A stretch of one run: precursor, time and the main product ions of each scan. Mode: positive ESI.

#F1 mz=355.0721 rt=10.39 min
71.0497 ... 38
71.0836 ... 71
73.0457 ... 86
91.0568 ... 60
92.0549 ... 38
95.0858 ... 40
100.0755 ... 100
107.0157 ... 75
117.0422 ... 33
127.0348 ... 41
143.0881 ... 37
149.0622 ... 76
165.0909 ... 37
222.1942 ... 39
297.2362 ... 46
297.2638 ... 46
310.1758 ... 40
315.1535 ... 40
315.2701 ... 68
321.2913 ... 49
333.2819 ... 45
355.0715 ... 51

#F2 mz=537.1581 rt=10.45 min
73.0464 ... 28
91.0569 ... 26
149.0446 ... 7
207.0309 ... 9
223.0636 ... 71
224.0651 ... 17
225.0424 ... 55
266.9983 ... 16
281.0515 ... 11
285.0106 ... 45
286.0110 ... 8
287.0100 ... 8
297.0795 ... 8
299.0624 ... 46
300.0623 ... 9
301.0610 ... 7
355.0692 ... 95
356.0699 ... 29
357.0659 ... 13
371.1005 ... 100
372.1011 ... 27
373.0993 ... 10

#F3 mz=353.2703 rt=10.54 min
59.0496 ... 52
67.0543 ... 57
95.0502 ... 67
97.0676 ... 56
111.0786 ... 57
120.0781 ... 52
125.1376 ... 54
129.0708 ... 94
145.0991 ... 56
151.0249 ... 62
155.1427 ... 54
183.1212 ... 64
197.1909 ... 54
211.1480 ... 56
232.0872 ... 56
275.2413 ... 64
280.0717 ... 64
288.9011 ... 54
317.2538 ... 61
332.1522 ... 57
338.3356 ... 54
351.2498 ... 100

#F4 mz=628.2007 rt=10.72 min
73.0464 ... 15
91.0570 ... 10
167.0551 ... 8
207.0316 ... 6
223.0634 ... 48
224.0639 ... 8
225.0425 ... 24
266.9987 ... 9
281.0506 ... 10
285.0099 ... 26
297.0822 ... 14
299.0618 ... 30
300.0619 ... 8
355.0698 ... 32
356.0699 ... 11
359.0274 ... 8
371.1015 ... 100
372.1019 ... 33
373.0988 ... 18
445.1195 ... 24
446.1203 ... 9
447.1183 ... 6

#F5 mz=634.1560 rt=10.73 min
223.0624 ... 2
224.0628 ... 1
225.0453 ... 2
225.0616 ... 3
226.0399 ... 1
226.0606 ... 2
227.0419 ... 3
287.0081 ... 3
299.0584 ... 1
301.0625 ... 2
356.0733 ... 2
357.0656 ... 3
358.0659 ... 2
372.1053 ... 3
373.0988 ... 6
374.1021 ... 6
375.0961 ... 5
376.0980 ... 2
447.1149 ... 2
448.1208 ... 2
449.1131 ... 2
634.1512 ... 100

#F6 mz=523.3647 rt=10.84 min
73.0459 ... 4
149.0438 ... 3
167.0537 ... 5
207.0319 ... 22
208.0326 ... 8
223.0625 ... 100
224.0642 ... 28
225.0422 ... 83
226.0439 ... 18
227.0389 ... 11
281.0500 ... 19
282.0521 ... 6
283.0452 ... 6
284.0308 ... 4
297.0829 ... 8
299.0621 ... 62
300.0621 ... 27
301.0602 ... 16
302.0591 ... 7
415.0322 ... 3
504.1062 ... 4
523.3604 ... 28

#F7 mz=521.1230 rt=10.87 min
167.0551 ... 6
207.0320 ... 14
223.0635 ... 100
224.0640 ... 16
225.0429 ... 64
226.0431 ... 14
227.0391 ... 7
264.0907 ... 3
281.0508 ... 15
282.0528 ... 4
283.0314 ... 5
297.0824 ... 8
299.0616 ... 62
300.0620 ... 17
301.0592 ... 8
503.1071 ... 6

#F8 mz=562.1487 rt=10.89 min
73.0460 ... 8
147.0647 ... 15
149.0448 ... 26
167.0561 ... 38
190.0721 ... 7
239.0938 ... 11
281.0509 ... 43
282.0513 ... 8
299.0615 ... 100
300.0610 ... 32
301.0600 ... 23
322.0702 ... 9
344.9780 ... 16
359.0288 ... 10
415.0337 ... 14
416.0389 ... 7
503.1076 ... 70
504.1057 ... 29
505.1093 ... 22
560.0701 ... 7
560.1295 ... 7
562.1432 ... 30

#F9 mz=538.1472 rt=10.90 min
91.0567 ... 8
149.0442 ... 6
167.0555 ... 9
207.0317 ... 17
223.0632 ... 100
224.0641 ... 13
225.0431 ... 63
226.0429 ... 12
281.0507 ... 25
282.0528 ... 7
283.0323 ... 8
297.0821 ... 14
298.0782 ... 6
299.0620 ... 76
300.0609 ... 16
301.0602 ... 13
344.9722 ... 6
359.0275 ... 5
503.1060 ... 13
504.1054 ... 6
505.1042 ... 7
521.1214 ... 5

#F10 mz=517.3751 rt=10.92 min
73.0464 ... 2
149.0454 ... 3
157.1014 ... 3
167.0592 ... 3
207.0314 ... 12
209.0103 ... 3
223.0635 ... 44
225.0426 ... 45
281.0499 ... 14
297.0800 ... 8
299.0614 ... 52
313.2727 ... 3
344.9813 ... 2
353.2644 ... 3
367.9908 ... 3
415.0315 ... 2
418.9919 ... 5
439.3443 ... 3
483.3241 ... 2
503.1100 ... 6
515.3513 ... 8
517.3699 ... 100

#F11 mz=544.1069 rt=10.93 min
57.0710 ... 60
82.9432 ... 71
83.0842 ... 76
150.9707 ... 56
161.0944 ... 69
165.9242 ... 60
199.1433 ... 58
203.0929 ... 56
211.1384 ... 63
225.0555 ... 97
227.0397 ... 100
227.1423 ... 61
227.2209 ... 65
267.9687 ... 56
268.9833 ... 71
281.0456 ... 61
315.2999 ... 55
414.1663 ... 56
485.1913 ... 58
507.0963 ... 68
542.1917 ... 71
542.3160 ... 82

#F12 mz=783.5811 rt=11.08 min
301.1406 ... 5
393.2972 ... 100
394.3012 ... 27
395.3019 ... 3
413.2660 ... 54
414.2682 ... 16

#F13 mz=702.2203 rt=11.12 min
73.0463 ... 14
91.0568 ... 12
167.0547 ... 13
223.0632 ... 51
224.0641 ... 12
225.0428 ... 22
281.0513 ... 12
285.0093 ... 29
297.0818 ... 20
299.0616 ... 39
300.0622 ... 11
355.0695 ... 43
356.0709 ... 16
359.0280 ... 22
371.1005 ... 100
372.1015 ... 33
373.0980 ... 18
429.0878 ... 26
430.0888 ... 11
445.1190 ... 51
446.1199 ... 22
447.1184 ... 16

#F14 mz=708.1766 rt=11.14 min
73.0461 ... 2
223.0632 ... 4
224.0641 ... 2
225.0580 ... 4
226.0624 ... 2
287.0069 ... 3
299.0637 ... 2
299.0761 ... 2
300.0611 ... 4
301.0588 ... 3
356.0695 ... 2
357.0675 ... 3
358.0661 ... 2
362.0275 ... 2
371.1001 ... 3
372.1021 ... 6
373.0996 ... 7
374.0991 ... 6
447.1170 ... 5
448.1171 ... 4
449.1159 ... 2
708.1692 ... 100

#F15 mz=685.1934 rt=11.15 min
73.0466 ... 23
91.0569 ... 18
149.0443 ... 18
167.0547 ... 22
223.0632 ... 72
224.0638 ... 17
225.0425 ... 27
285.0092 ... 36
297.0822 ... 17
299.0615 ... 32
355.0696 ... 74
356.0700 ... 30
359.0280 ... 47
360.0286 ... 18
371.1005 ... 100
372.1012 ... 42
373.0969 ... 22
429.0875 ... 71
430.0879 ... 33
431.0855 ... 18
445.1195 ... 68
446.1197 ... 25

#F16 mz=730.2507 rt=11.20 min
46.0658 ... 34
115.0783 ... 19
120.0826 ... 14
133.0833 ... 16
167.0552 ... 22
223.0642 ... 19
299.0573 ... 25
313.1180 ... 15
355.0704 ... 18
356.0725 ... 25
358.0669 ... 16
413.2870 ... 17
429.0887 ... 13
430.0912 ... 23
431.0877 ... 14
577.5162 ... 16
645.4815 ... 13
711.5480 ... 13
713.5518 ... 13
727.1502 ... 21
728.5848 ... 34
730.2443 ... 100

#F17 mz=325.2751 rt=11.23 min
79.0547 ... 6
83.0904 ... 6
84.0906 ... 6
95.0878 ... 7
98.9846 ... 12
108.9181 ... 6
143.0692 ... 6
160.1101 ... 7
185.0093 ... 7
193.1937 ... 6
197.1351 ... 6
218.9958 ... 7
249.2547 ... 6
261.8971 ... 7
265.0016 ... 7
265.2543 ... 6
268.1190 ... 6
289.0001 ... 7
293.0274 ... 6
309.1675 ... 7
323.1847 ... 7
325.2722 ... 100

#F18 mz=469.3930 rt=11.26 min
80.9456 ... 45
81.0690 ... 40
97.1043 ... 29
110.0579 ... 27
112.0754 ... 28
125.1022 ... 25
182.9480 ... 31
185.0438 ... 28
189.1644 ... 48
197.0707 ... 28
247.0819 ... 28
297.1372 ... 26
343.2050 ... 28
370.2007 ... 30
427.2817 ... 30
430.2769 ... 27
435.3334 ... 26
440.3523 ... 29
467.2075 ... 26
467.3056 ... 100
467.3718 ... 26
467.4040 ... 55

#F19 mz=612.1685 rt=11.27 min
73.0463 ... 8
91.0568 ... 7
207.0311 ... 13
223.0632 ... 67
224.0633 ... 11
225.0422 ... 60
226.0428 ... 14
266.9976 ... 7
281.0508 ... 24
282.0518 ... 9
285.0089 ... 17
297.0821 ... 71
298.0829 ... 20
299.0617 ... 100
300.0621 ... 26
301.0592 ... 13
355.0699 ... 58
356.0696 ... 21
357.0667 ... 12
371.0998 ... 25
372.1019 ... 7
373.0815 ... 11

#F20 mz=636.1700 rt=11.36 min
73.0453 ... 29
91.0578 ... 18
149.0438 ... 22
239.0927 ... 40
240.0987 ... 16
266.9953 ... 16
273.1857 ... 26
281.0534 ... 45
285.0091 ... 31
286.0102 ... 19
299.0599 ... 38
300.0640 ... 17
344.9738 ... 35
355.0673 ... 100
356.0705 ... 16
357.0649 ... 22
418.9889 ... 25
419.9873 ... 17
577.1300 ... 20
633.4536 ... 19
634.0950 ... 67
634.4163 ... 18

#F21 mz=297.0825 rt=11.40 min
81.0324 ... 4
85.1058 ... 4
88.0731 ... 5
109.1015 ... 4
111.0836 ... 5
120.0940 ... 5
149.0160 ... 4
153.0668 ... 4
191.0010 ... 4
195.0798 ... 4
200.9843 ... 4
201.1615 ... 4
210.9936 ... 6
217.1603 ... 5
224.0294 ... 5
228.9983 ... 4
256.2620 ... 100
257.2420 ... 4
257.2667 ... 13
258.2653 ... 5
281.0493 ... 11
281.2177 ... 4

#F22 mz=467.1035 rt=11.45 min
107.9652 ... 3
109.1025 ... 1
116.9721 ... 1
175.0173 ... 1
184.1725 ... 1
194.1674 ... 1
223.0615 ... 1
224.0628 ... 1
225.0638 ... 1
270.3147 ... 1
336.1434 ... 1
362.0205 ... 1
381.3003 ... 2
382.2966 ... 1
425.2377 ... 1
429.2869 ... 1
432.0941 ... 1
433.0927 ... 1
465.3587 ... 1
467.1015 ... 100

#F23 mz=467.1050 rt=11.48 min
107.9661 ... 3
133.0890 ... 1
167.0540 ... 1
223.0624 ... 1
227.0375 ... 1
283.0240 ... 1
381.2997 ... 3
382.2982 ... 1
431.2870 ... 1
465.3690 ... 1
467.1005 ... 100

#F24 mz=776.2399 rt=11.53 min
73.0466 ... 16
167.0552 ... 18
223.0633 ... 47
225.0430 ... 16
281.0505 ... 16
285.0094 ... 31
297.0821 ... 18
299.0616 ... 52
300.0629 ... 14
355.0699 ... 73
356.0701 ... 27
357.0685 ... 13
359.0284 ... 35
371.1009 ... 100
372.1012 ... 36
373.0980 ... 19
429.0876 ... 17
445.1189 ... 49
446.1198 ... 23
447.1173 ... 12
503.1066 ... 21
776.2306 ... 24

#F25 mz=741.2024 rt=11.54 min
73.0462 ... 11
147.0652 ... 12
149.0442 ... 20
167.0545 ... 27
225.0426 ... 19
239.0948 ... 31
281.0509 ... 27
299.0614 ... 100
300.0626 ... 23
301.0599 ... 11
341.0169 ... 10
355.0692 ... 23
359.0284 ... 25
360.0287 ... 10
381.2969 ... 50
382.3004 ... 14
415.0359 ... 10
429.0882 ... 36
430.0891 ... 15
503.1067 ... 61
504.1073 ... 28
505.1055 ... 17

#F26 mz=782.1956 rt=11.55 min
73.0461 ... 2
223.0635 ... 4
224.0628 ... 2
285.0108 ... 2
287.0055 ... 2
299.0638 ... 3
300.0618 ... 2
301.0589 ... 3
355.0691 ... 3
356.0710 ... 3
357.0686 ... 4
358.0677 ... 2
371.1017 ... 2
372.1027 ... 4
373.0975 ... 6
374.1005 ... 3
446.1175 ... 2
447.1167 ... 3
448.1180 ... 3
449.1176 ... 2
779.2274 ... 3
782.1876 ... 100

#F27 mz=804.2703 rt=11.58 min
46.0653 ... 21
82.9454 ... 10
117.0898 ... 7
175.1307 ... 7
182.9526 ... 10
267.0006 ... 13
285.0161 ... 9
359.0249 ... 7
371.0936 ... 15
381.2989 ... 23
433.0796 ... 7
442.2974 ... 12
443.3156 ... 7
445.3384 ... 8
505.1025 ... 11
544.1149 ... 7
622.4944 ... 9
787.5794 ... 6
801.1630 ... 10
802.5345 ... 8
802.5754 ... 8
804.2657 ... 100

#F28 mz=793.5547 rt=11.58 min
80.9477 ... 4
95.0885 ... 2
200.1232 ... 1
313.2755 ... 1
381.3015 ... 2
398.2305 ... 3
435.3481 ... 3
438.1934 ... 1
439.2543 ... 9
509.3010 ... 2
511.2833 ... 4
512.2930 ... 2
537.3043 ... 9
579.5316 ... 1
617.5133 ... 4
618.5108 ... 2
729.4498 ... 1
790.5391 ... 2
790.6068 ... 2
791.2468 ... 2
791.5381 ... 3
793.5478 ... 100

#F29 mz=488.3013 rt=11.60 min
62.9821 ... 5
69.0709 ... 3
85.9959 ... 8
129.9873 ... 100
130.9885 ... 4
131.9905 ... 5
164.9832 ... 4
180.9541 ... 4
182.9541 ... 13
200.9621 ... 4
377.1876 ... 3
381.2963 ... 15
382.3002 ... 5
449.2109 ... 17
486.3820 ... 4

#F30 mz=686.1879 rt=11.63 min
73.0463 ... 21
91.0568 ... 12
223.0638 ... 88
224.0644 ... 14
225.0430 ... 57
226.0430 ... 12
281.0512 ... 28
285.0095 ... 34
297.0820 ... 38
298.0829 ... 15
299.0615 ... 92
300.0620 ... 29
301.0599 ... 16
355.0685 ... 75
356.0711 ... 31
357.0667 ... 19
359.0298 ... 23
371.1002 ... 100
372.1016 ... 38
373.0912 ... 25
429.0879 ... 22
686.1815 ... 57

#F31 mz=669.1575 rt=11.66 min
73.0465 ... 17
91.0572 ... 21
223.0620 ... 32
224.0632 ... 9
225.0429 ... 22
266.9992 ... 9
281.0498 ... 19
282.0517 ... 7
285.0100 ... 26
297.0814 ... 28
298.0825 ... 9
299.0627 ... 53
300.0639 ... 15
355.0706 ... 100
356.0707 ... 24
357.0664 ... 17
358.0657 ... 8
359.0226 ... 9
371.1018 ... 59
372.1013 ... 25
373.0963 ... 15
429.0845 ... 11

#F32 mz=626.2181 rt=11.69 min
73.0471 ... 13
91.0571 ... 12
223.0643 ... 36
225.0430 ... 27
266.9990 ... 10
281.0503 ... 17
285.0099 ... 28
286.0130 ... 11
297.0814 ... 24
299.0603 ... 50
300.0640 ... 14
301.0582 ... 8
355.0699 ... 36
356.0703 ... 12
357.0652 ... 8
359.0293 ... 9
371.1006 ... 100
372.1013 ... 30
373.0972 ... 18
429.0887 ... 12
445.1191 ... 31
446.1211 ... 13

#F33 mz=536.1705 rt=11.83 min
73.0464 ... 11
91.0567 ... 9
147.0652 ... 12
149.0444 ... 24
167.0551 ... 33
225.0424 ... 10
239.0945 ... 10
281.0509 ... 35
282.0515 ... 8
283.0317 ... 7
299.0618 ... 100
300.0619 ... 26
301.0594 ... 14
344.9764 ... 10
415.0360 ... 19
416.0361 ... 7
503.1072 ... 42
504.1072 ... 19
505.1043 ... 14
519.1375 ... 18
520.1386 ... 8
536.1650 ... 12

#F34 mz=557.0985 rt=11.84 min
557.0942 ... 100
557.4042 ... 1
557.4358 ... 1

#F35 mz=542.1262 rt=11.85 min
167.0546 ... 1
301.0588 ... 2
302.0579 ... 1
303.0572 ... 1
507.1030 ... 2
542.1213 ... 100

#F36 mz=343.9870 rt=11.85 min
70.0629 ... 5
81.0722 ... 6
85.9990 ... 7
105.0345 ... 10
107.9668 ... 5
120.0797 ... 7
129.9874 ... 100
163.0813 ... 5
164.0818 ... 6
173.1310 ... 6
186.1334 ... 5
230.1926 ... 5
236.9841 ... 9
284.2688 ... 5
297.2135 ... 6
298.3197 ... 5
301.0705 ... 6
301.1411 ... 18
301.2122 ... 5
341.3888 ... 6
342.3405 ... 6
342.4012 ... 14

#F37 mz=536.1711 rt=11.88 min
73.0466 ... 10
91.0571 ... 8
147.0650 ... 12
149.0443 ... 26
167.0553 ... 29
225.0429 ... 10
239.0949 ... 9
281.0513 ... 31
282.0514 ... 7
283.0316 ... 8
299.0622 ... 100
300.0624 ... 22
301.0598 ... 11
344.9761 ... 11
359.0287 ... 6
415.0369 ... 15
503.1075 ... 36
504.1071 ... 15
505.1060 ... 11
519.1387 ... 14
520.1384 ... 6
536.1644 ... 9

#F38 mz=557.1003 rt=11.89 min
129.9874 ... 2
197.9747 ... 1
343.9803 ... 1
471.3409 ... 1
557.0936 ... 100

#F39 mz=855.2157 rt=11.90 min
167.0556 ... 1
223.0642 ... 2
285.0086 ... 1
299.0634 ... 2
300.0612 ... 2
355.0699 ... 4
356.0706 ... 3
357.0695 ... 4
358.0683 ... 2
359.0254 ... 1
360.0287 ... 1
371.1017 ... 2
372.1023 ... 2
373.0975 ... 3
445.1208 ... 1
446.1193 ... 2
447.1199 ... 3
448.1180 ... 1
817.2060 ... 1
852.2499 ... 3
853.2495 ... 3
855.2055 ... 100

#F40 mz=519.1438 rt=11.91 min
73.0471 ... 16
91.0570 ... 11
147.0655 ... 14
149.0442 ... 21
150.0445 ... 5
167.0548 ... 40
223.0639 ... 9
225.0432 ... 11
239.0950 ... 9
281.0500 ... 26
282.0507 ... 6
283.0320 ... 10
299.0621 ... 100
300.0628 ... 20
301.0604 ... 14
344.9783 ... 14
359.0271 ... 13
415.0360 ... 37
416.0340 ... 13
417.0372 ... 5
503.1030 ... 14
504.1055 ... 7

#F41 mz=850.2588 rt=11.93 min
167.0550 ... 18
223.0635 ... 32
281.0533 ... 14
285.0111 ... 24
297.0825 ... 13
299.0623 ... 39
300.0617 ... 14
341.0169 ... 13
355.0694 ... 100
356.0698 ... 29
357.0676 ... 19
359.0286 ... 42
371.1002 ... 84
372.0995 ... 31
373.0963 ... 15
429.0887 ... 16
445.1187 ... 44
446.1197 ... 16
447.1163 ... 16
815.2159 ... 14
816.2133 ... 13
850.2493 ... 33

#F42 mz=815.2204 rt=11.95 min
73.0466 ... 8
91.0563 ... 10
129.9873 ... 7
149.0434 ... 24
167.0546 ... 31
221.0848 ... 14
225.0437 ... 11
239.0939 ... 53
240.0968 ... 17
281.0496 ... 10
285.0095 ... 18
299.0611 ... 47
355.0693 ... 100
356.0699 ... 43
357.0684 ... 30
359.0275 ... 24
415.0377 ... 9
429.0844 ... 29
430.0872 ... 11
503.1086 ... 14
504.1077 ... 12
577.1283 ... 11

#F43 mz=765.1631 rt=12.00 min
129.9868 ... 4
223.0641 ... 5
225.0418 ... 4
281.0517 ... 3
285.0109 ... 2
286.0088 ... 2
297.0846 ... 2
299.0639 ... 6
301.0583 ... 3
355.0682 ... 2
356.0721 ... 2
357.0656 ... 5
371.1020 ... 2
372.1046 ... 3
373.0981 ... 6
374.0996 ... 2
430.0887 ... 2
762.1973 ... 7
762.5437 ... 3
763.1990 ... 7
763.5388 ... 4
765.1563 ... 100

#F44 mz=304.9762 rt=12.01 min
58.0668 ... 5
67.0528 ... 4
71.0859 ... 4
85.9962 ... 20
91.0526 ... 6
129.9867 ... 100
130.9893 ... 4
140.0683 ... 4
149.0255 ... 10
151.9675 ... 13
161.0758 ... 6
169.9807 ... 3
197.0197 ... 4
219.0313 ... 5
231.1017 ... 4
236.9875 ... 10
239.1252 ... 3
245.0768 ... 4
260.0934 ... 4
275.2463 ... 4
303.1942 ... 5

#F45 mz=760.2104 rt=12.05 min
73.0465 ... 13
91.0571 ... 14
223.0639 ... 79
224.0642 ... 16
225.0427 ... 23
281.0531 ... 25
285.0092 ... 35
297.0815 ... 14
299.0617 ... 59
300.0611 ... 19
301.0609 ... 15
355.0686 ... 80
356.0676 ... 27
357.0685 ... 15
359.0297 ... 20
371.0998 ... 100
372.1022 ... 42
373.0953 ... 20
429.0869 ... 20
445.1194 ... 23
758.5974 ... 12
760.1995 ... 71

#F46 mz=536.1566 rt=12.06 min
73.0462 ... 11
91.0570 ... 10
147.0654 ... 13
149.0443 ... 23
167.0551 ... 32
225.0426 ... 8
239.0953 ... 10
281.0512 ... 25
282.0514 ... 7
283.0320 ... 10
299.0618 ... 100
300.0622 ... 23
301.0601 ... 13
344.9764 ... 10
359.0282 ... 7
415.0358 ... 16
416.0367 ... 9
503.1069 ... 44
504.1066 ... 17
505.1058 ... 14
519.1370 ... 18
536.1646 ... 11

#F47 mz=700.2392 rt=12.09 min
73.0460 ... 15
91.0573 ... 11
129.9870 ... 28
223.0621 ... 21
225.0423 ... 25
281.0507 ... 19
285.0098 ... 34
286.0090 ... 14
297.0819 ... 23
299.0630 ... 45
300.0620 ... 13
355.0700 ... 50
356.0697 ... 16
359.0302 ... 19
371.1009 ... 100
372.1018 ... 51
373.0996 ... 25
429.0876 ... 13
445.1180 ... 52
446.1203 ... 34
447.1177 ... 12
700.2353 ... 12

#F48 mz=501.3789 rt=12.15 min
97.1018 ... 1
117.0905 ... 1
129.9957 ... 2
158.9645 ... 1
161.0231 ... 1
236.1467 ... 2
237.1529 ... 3
247.0992 ... 1
257.9276 ... 1
294.9439 ... 1
309.9864 ... 1
395.3113 ... 1
395.3295 ... 1
408.3192 ... 1
439.3175 ... 3
440.3511 ... 2
457.3217 ... 2
471.3392 ... 5
481.3646 ... 4
499.2837 ... 1
499.3827 ... 9
501.3767 ... 100

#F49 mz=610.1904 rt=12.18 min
73.0466 ... 28
91.0571 ... 16
147.0651 ... 9
149.0445 ... 19
167.0556 ... 19
221.0841 ... 16
225.0427 ... 6
239.0949 ... 35
240.0954 ... 7
266.9990 ... 14
281.0512 ... 12
285.0099 ... 31
286.0101 ... 7
299.0619 ... 32
300.0624 ... 9
355.0702 ... 100
356.0702 ... 29
357.0680 ... 16
400.9844 ... 5
418.9948 ... 8
577.1266 ... 8
610.1843 ... 89

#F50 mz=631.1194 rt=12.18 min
629.3766 ... 1
631.1127 ... 100

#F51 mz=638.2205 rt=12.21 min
46.0653 ... 36
115.1121 ... 2
129.9855 ... 7
214.1555 ... 4
236.9869 ... 5
283.2627 ... 9
284.2685 ... 3
294.9455 ... 2
301.2095 ... 3
311.2995 ... 3
343.9846 ... 3
472.3464 ... 2
635.1148 ... 11
635.5512 ... 3
636.1094 ... 68
636.4495 ... 3
638.2145 ... 100

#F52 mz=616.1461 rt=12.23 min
73.0465 ... 6
91.0570 ... 6
167.0556 ... 5
239.0949 ... 6
240.0951 ... 4
241.0925 ... 7
285.0131 ... 3
287.0072 ... 8
299.0631 ... 3
300.0628 ... 3
301.0602 ... 7
302.0585 ... 5
355.0687 ... 6
356.0694 ... 8
357.0674 ... 20
358.0680 ... 14
359.0669 ... 12
360.0659 ... 4
581.1234 ... 4
613.1827 ... 6
614.1810 ... 33
616.1398 ... 100

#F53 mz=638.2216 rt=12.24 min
46.0652 ... 38
59.0489 ... 3
85.1014 ... 3
129.9861 ... 5
135.0063 ... 4
186.0900 ... 2
243.1783 ... 3
265.9657 ... 3
283.2652 ... 6
311.2964 ... 3
343.9835 ... 2
355.0716 ... 3
471.3382 ... 2
569.3852 ... 4
635.1136 ... 9
635.4855 ... 3
635.5501 ... 2
636.1070 ... 60
636.4860 ... 3
636.5581 ... 3
636.6187 ... 3
638.2144 ... 100

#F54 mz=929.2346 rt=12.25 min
129.9869 ... 2
236.9899 ... 1
246.2232 ... 1
299.0605 ... 1
301.0645 ... 1
304.9711 ... 1
355.0712 ... 1
357.0645 ... 1
372.1053 ... 2
443.3125 ... 1
446.1254 ... 1
471.3391 ... 1
553.4077 ... 1
554.4084 ... 1
717.5701 ... 1
892.2349 ... 1
926.2501 ... 1
926.5822 ... 1
926.6508 ... 2
927.2648 ... 1
927.6465 ... 1
929.2245 ... 100

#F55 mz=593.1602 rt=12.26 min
73.0464 ... 19
91.0575 ... 13
129.9872 ... 43
135.0007 ... 27
147.0643 ... 9
149.0452 ... 17
167.0528 ... 26
221.0845 ... 10
236.9852 ... 48
239.0982 ... 25
285.0108 ... 16
299.0603 ... 35
301.0652 ... 12
309.9840 ... 10
343.9849 ... 9
348.9997 ... 9
355.0668 ... 100
356.0697 ... 29
357.0642 ... 36
371.1032 ... 9
418.9989 ... 11
591.4526 ... 13

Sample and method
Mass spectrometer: Xevo G2 Q-Tof
This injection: run type: medium control
Study: Stachybotrys at
Accession: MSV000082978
